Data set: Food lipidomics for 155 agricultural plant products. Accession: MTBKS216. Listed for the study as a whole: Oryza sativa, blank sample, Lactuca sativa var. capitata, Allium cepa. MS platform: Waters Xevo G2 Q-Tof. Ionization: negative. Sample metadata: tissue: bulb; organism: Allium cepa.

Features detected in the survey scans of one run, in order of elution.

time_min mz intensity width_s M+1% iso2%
8.54 132.8693 3.0e2 3 - -
8.54 136.0539 2.2e2 2 - -
8.55 695.4588 3.7e2 4 - -
8.55 257.8178 2.3e2 2 - -
8.56 485.2902 6.6e2 3 - -
8.56 199.8054 2.6e2 5 - -
8.57 221.8422 3.6e2 3 - -
8.58 125.0353 1.8e2 1 - -
8.59 142.8823 3.7e2 6 - -
8.59 692.4321 3.6e2 3 - -
8.59 182.8366 4.9e2 1 - -
8.59 286.7489 1.8e2 2 - -
8.60 157.9308 2.9e2 2 - -
8.60 694.4408 1.9e2 1 - -
8.60 101.9339 3.8e2 2 - -
8.61 695.4718 4.7e2 1 - -
8.61 770.4256 2.1e2 2 - -
8.61 150.0685 2.0e2 3 - -
8.61 195.8140 4.3e2 3 - -
8.61 136.0556 2.2e2 3 - -
8.61 692.4442 1.8e2 2 - -
8.62 199.8013 5.9e2 2 - -
8.62 124.0518 4.7e2 2 - -
8.62 187.9419 2.8e2 3 - -
8.62 137.0090 2.6e2 3 - -
8.62 127.0494 2.5e2 2 - -
8.63 767.4146 4.3e2 2 - -
8.63 181.9395 3.1e2 2 - -
8.64 138.0196 2.6e2 2 - -
8.64 142.8860 2.5e2 2 - -
8.65 693.4533 6.3e2 2 - -
8.65 195.8107 6.3e2 3 - -
8.65 732.4418 2.1e2 1 - -
8.65 695.4641 4.0e2 2 - -
8.65 673.4861 1.8e2 1 - -
8.66 320.7166 4.0e2 4 - -
8.66 148.0530 2.6e2 1 - -
8.66 102.9325 2.4e2 2 - -
8.66 221.8430 1.9e2 2 - -
8.67 219.8476 3.6e2 11 - -
8.67 216.9014 2.1e2 2 - -
8.68 691.4366 6.2e2 6 - -
8.68 322.7179 5.0e2 3 - -
8.68 136.0524 1.9e2 4 - -
8.69 485.2824 2.3e2 1 - -
8.69 123.0562 3.7e2 2 - -
8.69 112.9992 2.0e2 3 - -
8.70 694.4669 2.3e2 3 - -
8.70 142.8802 4.9e2 2 - -
8.70 696.4748 2.7e2 2 - -
8.70 101.9344 2.3e2 2 - -
8.71 693.4472 5.4e2 2 - -
8.71 125.0353 3.5e2 2 - -
8.72 137.0323 2.0e2 3 - -
8.72 221.8406 2.0e2 3 - -
8.72 115.9187 1.9e2 3 - -
8.73 199.8057 3.1e2 2 - -
8.73 255.8200 2.3e2 3 - -
8.73 691.4269 6.0e2 3 - -
8.73 322.7124 3.5e2 2 - -
8.73 110.0441 1.8e2 3 - -
8.73 673.4750 1.8e2 3 - -
8.73 131.0358 3.3e2 1 - -
8.74 696.4638 3.5e2 2 - -
8.74 146.9646 3.4e2 2 - -
8.74 142.8846 3.1e2 1 - -
8.74 257.8244 2.1e2 2 - -
8.75 127.0462 2.6e2 2 - -
8.76 144.8829 4.6e2 2 - -
8.76 219.8494 2.6e2 1 - -
8.76 231.9320 1.9e2 3 - -
8.77 113.0035 1.9e2 2 - -
8.77 322.7194 3.4e2 4 - -
8.77 694.4542 2.8e2 2 - -
8.78 106.0406 3.9e2 3 - -
8.78 134.0366 1.9e2 3 - -
8.78 150.0673 2.1e2 3 - -
8.78 195.8127 4.6e2 2 - -
8.78 672.4863 2.9e2 2 - -
8.78 485.2836 2.5e2 2 - -
8.78 1117.9570 2.0e2 1 - -
8.78 136.0478 1.9e2 2 - -
8.79 219.8448 2.5e2 1 - -
8.80 320.7124 3.5e2 2 - -
8.80 257.8223 3.1e2 2 - -
8.80 692.4489 3.3e2 3 - -
8.80 124.0486 2.5e2 3 - -
8.81 197.8077 5.6e2 3 - -
8.81 160.8459 2.9e2 2 - -
8.82 320.7165 4.1e2 3 - -
8.82 672.4653 1.8e2 5 - -
8.83 187.9422 2.8e2 2 - -
8.83 200.8592 2.4e2 2 - -
8.83 137.0361 2.9e2 2 - -
8.85 195.8114 5.5e2 4 - -
8.85 755.4359 2.1e2 2 - -
8.85 142.8828 3.1e2 4 - -
8.85 197.8095 6.7e2 3 - -
8.85 811.3505 2.5e2 2 - -
8.86 219.8437 5.0e2 2 - -
8.86 121.0291 2.0e2 2 - -
8.87 123.0568 3.0e2 3 - -
8.87 134.8952 2.2e2 3 - -
8.88 767.4212 2.8e2 1 - -
8.88 123.0538 1.8e2 2 - -
8.89 696.4440 6.1e2 1 - -
8.89 195.8076 6.3e2 1 - -
8.89 697.4891 4.9e2 3 - -
8.89 255.8214 1.9e2 5 - -
8.90 106.0366 2.2e2 2 - -
8.90 130.0406 1.8e2 2 - -
8.90 199.8054 2.8e2 5 - -
8.90 320.7159 2.9e2 2 - -
8.91 216.9074 2.7e2 3 - -
8.91 318.7157 2.2e2 2 - -
8.91 221.8391 2.1e2 4 - -
8.92 257.8203 2.1e2 3 - -
8.92 146.9633 4.1e2 2 - -
8.92 324.7114 3.5e2 2 - -
8.92 150.0685 1.8e2 2 - -
8.93 485.2734 1.8e2 2 - -
8.93 697.4743 3.3e2 3 - -
8.93 221.8452 3.9e2 1 - -
8.93 106.0410 3.1e2 1 - -
8.93 157.9301 1.9e2 3 - -
8.94 695.4714 4.9e2 3 - -
8.94 673.4771 2.3e2 2 - -
8.95 144.8806 5.7e2 3 - -
8.95 219.8478 4.6e2 4 - -
8.95 148.0467 4.3e2 2 - -
8.95 672.4677 2.3e2 1 - -
8.97 670.4595 5.4e2 2 - -
8.98 197.8073 6.4e2 5 - -
8.98 430.6216 3.2e2 1 - -
8.99 673.4657 2.3e2 2 - -
8.99 219.8458 6.2e2 2 - -
8.99 322.7148 4.9e2 2 - -
8.99 123.0574 3.5e2 3 - -
8.99 221.8476 2.8e2 2 - -
9.00 148.0458 3.6e2 2 - -
9.00 791.4024 2.4e2 2 - -
9.00 144.8803 4.6e2 4 - -
9.00 221.8380 1.9e2 2 - -
9.00 195.8110 5.3e2 2 - -
9.00 697.4828 3.5e2 3 - -
9.01 693.4475 6.4e2 10 - -
9.01 324.7082 2.5e2 2 - -
9.01 185.9110 2.4e2 1 - -
9.02 187.9439 3.1e2 2 - -
9.02 257.8194 3.5e2 3 - -
9.03 695.4617 4.2e2 8 - -
9.03 160.8913 2.3e2 1 - -
9.03 125.0352 2.0e2 5 - -
9.03 142.8793 4.0e2 2 - -
9.03 216.9117 2.3e2 1 - -
9.03 146.9622 1.8e2 2 - -
9.04 320.7101 3.9e2 3 - -
9.05 696.4649 2.6e2 3 - -
9.05 124.0523 3.5e2 2 - -
9.06 322.7130 5.2e2 3 - -
9.06 694.4549 4.1e2 2 - -
9.06 199.8071 3.7e2 2 - -
9.07 144.9233 3.5e2 2 - -
9.07 199.8026 2.7e2 2 - -
9.08 187.9441 3.2e2 3 - -
9.09 144.8802 3.5e2 5 - -
9.09 673.4780 2.2e2 2 - -
9.09 771.3849 1.9e2 2 - -
9.09 732.4492 3.4e2 2 - -
9.09 195.8123 3.2e2 3 - -
9.09 197.8091 5.6e2 3 - -
9.09 693.4377 3.9e2 2 - -
9.09 181.9351 3.0e2 2 - -
9.09 148.0506 2.4e2 2 - -
9.10 123.0541 3.8e2 2 - -
9.10 136.0501 2.5e2 4 - -
9.10 124.0490 3.1e2 2 - -
9.10 130.0414 3.0e2 1 - -
9.11 142.8801 4.8e2 2 - -
9.11 120.0550 3.7e2 2 - -
9.11 697.4824 2.3e2 2 - -
9.11 197.8055 5.2e2 3 - -
9.11 199.8072 4.6e2 2 - -
9.11 320.7166 3.6e2 3 - -
9.11 110.0323 2.5e2 1 - -
9.12 692.4383 2.3e2 2 - -
9.12 187.9407 1.8e2 2 - -
9.13 159.9736 3.8e2 2 - -
9.13 150.0681 2.6e2 1 - -
9.13 694.4513 2.0e2 2 - -
9.13 106.0445 1.8e2 3 - -
9.14 182.8368 1.9e2 3 - -
9.14 670.4576 6.6e2 3 - -
9.14 767.4205 2.1e2 2 - -
9.14 123.0580 1.9e2 2 - -
9.15 695.4771 4.3e2 2 - -
9.15 134.0358 2.6e2 3 - -
9.15 324.7113 2.3e2 2 - -
9.15 148.0546 3.5e2 2 - -
9.15 101.9335 2.0e2 5 - -
